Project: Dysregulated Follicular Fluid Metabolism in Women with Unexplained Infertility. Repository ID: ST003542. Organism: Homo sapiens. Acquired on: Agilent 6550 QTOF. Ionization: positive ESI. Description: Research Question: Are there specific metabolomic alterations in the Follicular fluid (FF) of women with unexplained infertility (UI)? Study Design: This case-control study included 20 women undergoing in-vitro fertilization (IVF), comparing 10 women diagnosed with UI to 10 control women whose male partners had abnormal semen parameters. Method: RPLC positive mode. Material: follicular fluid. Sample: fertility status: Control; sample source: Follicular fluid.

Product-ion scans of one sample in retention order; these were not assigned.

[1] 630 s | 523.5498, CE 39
m/z	rel. int.
104.105	69
105.108	4
124.998	17
142.159	6
156.173	100
166.060	7
184.071	100
185.074	4
254.281	57
255.282	5

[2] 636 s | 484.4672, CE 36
m/z	rel. int.
102.094	14
104.105	23
106.084	7
121.099	6
128.105	8
142.119	6
166.058	7
166.082	4
170.114	4
173.098	4
184.068	10
200.196	22
202.050	5
228.229	86
229.233	14
246.237	6
255.229	31
256.232	10
256.260	20
257.263	7
283.258	100
284.262	16
302.298	6
311.288	9
482.422	5
484.464	16

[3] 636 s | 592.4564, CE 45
m/z	rel. int.
104.105	100
105.107	7
107.076	5
119.082	5
121.075	5
125.000	18
131.083	6
174.131	5
184.070	32
301.274	4

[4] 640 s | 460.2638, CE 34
m/z	rel. int.
105.075	10
107.083	20
109.061	7
109.099	9
119.063	6
119.084	100
120.087	13
121.062	6
129.057	7
131.067	4
134.066	6
135.077	51
166.091	4

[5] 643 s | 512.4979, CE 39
m/z	rel. int.
102.090	12
228.227	20
256.260	68
257.262	6
274.273	9
283.259	100
284.272	8
311.290	9

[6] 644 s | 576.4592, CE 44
m/z	rel. int.
104.999	100
119.082	13

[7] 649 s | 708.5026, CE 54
m/z	rel. int.
104.106	4
124.998	23
184.070	100
185.074	18
186.074	10
327.071	4
383.135	12
439.199	18
495.259	22

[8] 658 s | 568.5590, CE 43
m/z	rel. int.
102.090	35
143.104	4
255.225	4
283.260	19
284.290	92
285.290	11
302.300	12
311.290	100
312.290	12
312.323	33
313.320	8
568.555	6

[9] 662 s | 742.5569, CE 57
m/z	rel. int.
107.023	4
107.084	5
109.104	4
119.082	4
121.099	8
123.114	9
124.998	15
184.071	100
263.234	6
283.254	6
283.289	4
313.264	5

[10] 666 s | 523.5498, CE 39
m/z	rel. int.
142.157	11
156.172	100
242.281	6
254.280	60
255.284	6

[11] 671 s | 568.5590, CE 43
m/z	rel. int.
102.091	17
108.944	8
184.067	5
283.257	27
284.289	100
285.293	10
302.267	5
302.298	4
311.289	62
311.339	8
312.290	5
312.320	14
568.565	6

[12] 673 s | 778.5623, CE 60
m/z	rel. int.
104.061	5
105.067	15
107.083	24
109.102	10
117.065	13
119.082	14
125.000	9
128.058	13
131.083	9
135.116	5
141.067	8
145.099	8
166.060	7
171.111	9
184.071	100
185.073	14
199.143	10
294.312	6
418.239	6
455.173	4

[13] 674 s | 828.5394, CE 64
m/z	rel. int.
124.998	56
166.058	6
184.070	100
201.162	31
228.081	7
264.262	28
323.250	25
383.365	11
656.483	4

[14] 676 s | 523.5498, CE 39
m/z	rel. int.
142.157	12
156.172	100
157.175	9
242.281	6
254.281	40

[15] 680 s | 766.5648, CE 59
m/z	rel. int.
124.998	17
166.060	5
184.070	100
185.072	8
186.072	5

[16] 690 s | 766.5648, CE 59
m/z	rel. int.
124.999	18
184.070	100
185.072	11

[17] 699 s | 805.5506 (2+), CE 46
m/z	rel. int.
119.093	4
124.998	6
167.106	5
184.048	7
184.071	100
185.074	42
186.075	4
520.179	5
621.479	5
745.470	5

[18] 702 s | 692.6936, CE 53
m/z	rel. int.
101.069	6
107.047	12
107.083	7
110.102	9
123.113	5
124.996	9
142.155	38
154.155	12
156.172	87
159.112	12
161.130	6
184.068	21
199.176	34
213.196	5
240.265	33
252.266	7
254.278	33
255.284	4
311.300	68
312.297	15
325.318	100
423.426	26

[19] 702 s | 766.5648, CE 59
m/z	rel. int.
124.998	12
184.070	100
185.075	15
186.077	9
187.079	7

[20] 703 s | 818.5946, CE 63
m/z	rel. int.
124.998	23
184.071	100
185.073	15
186.075	9

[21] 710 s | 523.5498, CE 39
m/z	rel. int.
104.105	24
124.997	4
156.172	100
157.174	6
184.071	37
185.071	7
242.277	4
254.280	47

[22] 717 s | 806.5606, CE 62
m/z	rel. int.
104.103	6
124.998	23
146.980	5
184.071	100
185.073	12
186.074	5

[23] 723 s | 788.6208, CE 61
m/z	rel. int.
124.998	15
184.071	100

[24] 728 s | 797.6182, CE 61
m/z	rel. int.
124.998	20
184.071	100

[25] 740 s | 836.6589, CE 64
m/z	rel. int.
124.999	30
146.980	38
184.071	100
185.072	6

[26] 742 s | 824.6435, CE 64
m/z	rel. int.
104.104	10
107.083	5
124.997	40
146.978	18
184.071	100
640.590	5

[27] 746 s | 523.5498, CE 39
m/z	rel. int.
104.106	39
108.947	5
121.063	6
124.995	7
156.172	100
157.176	5
166.059	4
184.071	51
254.280	66
255.283	13

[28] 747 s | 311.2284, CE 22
m/z	rel. int.
131.086	7
135.088	8
141.066	11
150.052	12
159.085	9
166.077	10
167.116	12
168.095	9
179.079	43
181.094	17
191.115	12
192.133	12
193.094	17
194.102	64
207.109	45
208.117	15
209.113	10
210.119	9
222.132	18
223.141	100
225.144	7
233.160	10
235.142	12
236.149	7
248.185	14
265.188	78
279.200	22
280.208	28

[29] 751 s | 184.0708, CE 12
m/z	rel. int.
124.998	86
125.982	10
125.997	4
127.023	11
149.091	9
158.065	6
184.070	100

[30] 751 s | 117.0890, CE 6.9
m/z	rel. int.
104.095	100

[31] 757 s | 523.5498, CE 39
m/z	rel. int.
104.105	64
106.948	4
108.944	9
124.997	20
142.156	6
156.172	96
157.179	5
163.011	5
166.061	5
184.071	100
185.074	6
242.281	6
254.280	63
523.557	5

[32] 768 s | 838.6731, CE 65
m/z	rel. int.
124.997	20
146.979	57
184.071	100

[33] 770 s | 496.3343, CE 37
m/z	rel. int.
104.105	62
124.998	15
184.070	100
185.073	6

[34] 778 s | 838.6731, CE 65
m/z	rel. int.
124.998	22
146.979	57
184.070	100
185.074	6

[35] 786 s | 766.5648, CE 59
m/z	rel. int.
102.126	4
104.104	6
124.998	14
184.070	100
186.073	14

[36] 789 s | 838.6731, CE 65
m/z	rel. int.
124.998	25
146.979	45
166.060	5
184.071	100
185.073	8
264.265	8

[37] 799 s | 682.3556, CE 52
m/z	rel. int.
105.032	17
106.946	10
107.025	19
128.058	32
133.103	23
141.066	18
147.112	21
165.087	27
185.074	40
209.159	55
227.038	10
230.088	17
239.041	25
252.061	7
282.007	30
323.297	24
337.010	34
337.031	26
344.196	25
393.079	59
449.132	8
469.115	29
469.260	4
485.225	14
525.176	46
581.230	100

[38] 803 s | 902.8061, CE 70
m/z	rel. int.
106.992	5
119.082	9
121.097	17
124.081	10
125.000	15
146.978	40
162.944	30
163.008	5
166.055	9
169.982	13
177.159	11
184.070	100
185.074	20
206.048	8
227.195	16
235.001	9
247.949	6
275.963	6
278.928	5
278.986	12
282.990	5
290.064	6
444.214	5
544.258	11
570.534	5
573.306	7
650.367	5
717.472	5

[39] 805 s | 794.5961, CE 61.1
m/z	rel. int.
104.105	6
124.998	29
167.066	4
184.071	100
185.073	4

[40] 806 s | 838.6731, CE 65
m/z	rel. int.
124.998	32
146.980	36
184.070	100
185.074	7

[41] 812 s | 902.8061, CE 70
m/z	rel. int.
119.008	14
122.107	15
124.998	63
135.116	13
146.980	30
163.013	27
165.011	8
166.059	21
169.151	9
184.071	100
215.134	13
228.153	12
235.002	10
244.140	11
248.151	13
257.995	9
265.251	10
277.000	13
278.986	15
283.137	9
314.837	13
401.111	8
420.249	15
464.185	16
527.196	10
614.611	10
633.157	10
656.608	21

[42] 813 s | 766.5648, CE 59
m/z	rel. int.
104.106	8
109.100	5
124.997	17
166.060	4
184.070	100
185.074	9
186.074	6

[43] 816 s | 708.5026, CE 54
m/z	rel. int.
124.999	19
177.123	4
184.070	100
185.074	9
186.075	14
195.062	7
327.073	14
383.135	18
439.195	63
495.260	35
551.316	11

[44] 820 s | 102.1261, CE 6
m/z	rel. int.
102.126	100

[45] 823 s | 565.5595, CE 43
m/z	rel. int.
106.947	5
281.290	13
282.275	100
283.277	4
309.323	9
310.306	83

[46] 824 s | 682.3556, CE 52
m/z	rel. int.
107.084	15
109.098	16
133.000	50
135.112	5
147.113	36
149.091	50
163.008	24
163.031	8
189.157	44
247.104	15
263.880	6
271.075	20
310.310	40
321.241	36
329.179	16
337.019	52
393.075	100
424.243	22
465.191	26
469.111	47
512.937	14
525.178	48
551.298	31
581.224	27
591.898	16
601.496	7

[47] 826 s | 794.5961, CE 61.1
m/z	rel. int.
124.997	20
184.071	100
185.074	6

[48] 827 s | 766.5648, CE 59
m/z	rel. int.
104.105	5
124.998	16
146.979	4
184.071	100
185.074	13
186.076	9

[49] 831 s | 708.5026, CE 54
m/z	rel. int.
104.104	6
124.999	17
143.068	5
184.070	100
185.074	13
186.077	7
383.134	11
439.198	27
495.259	35
551.319	5

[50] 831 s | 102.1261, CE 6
m/z	rel. int.
102.126	100
102.527	2

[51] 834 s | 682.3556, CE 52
m/z	rel. int.
101.058	32
107.051	27
111.113	42
113.056	19
114.088	18
116.053	21
141.063	38
156.085	35
163.014	36
177.126	29
184.071	34
228.156	35
239.042	45
306.278	21
307.014	51
308.296	18
326.082	33
337.017	100
340.227	28
393.080	96
408.151	26
468.193	20
469.098	23
505.268	38
581.231	40
581.264	23
598.271	26
679.470	20
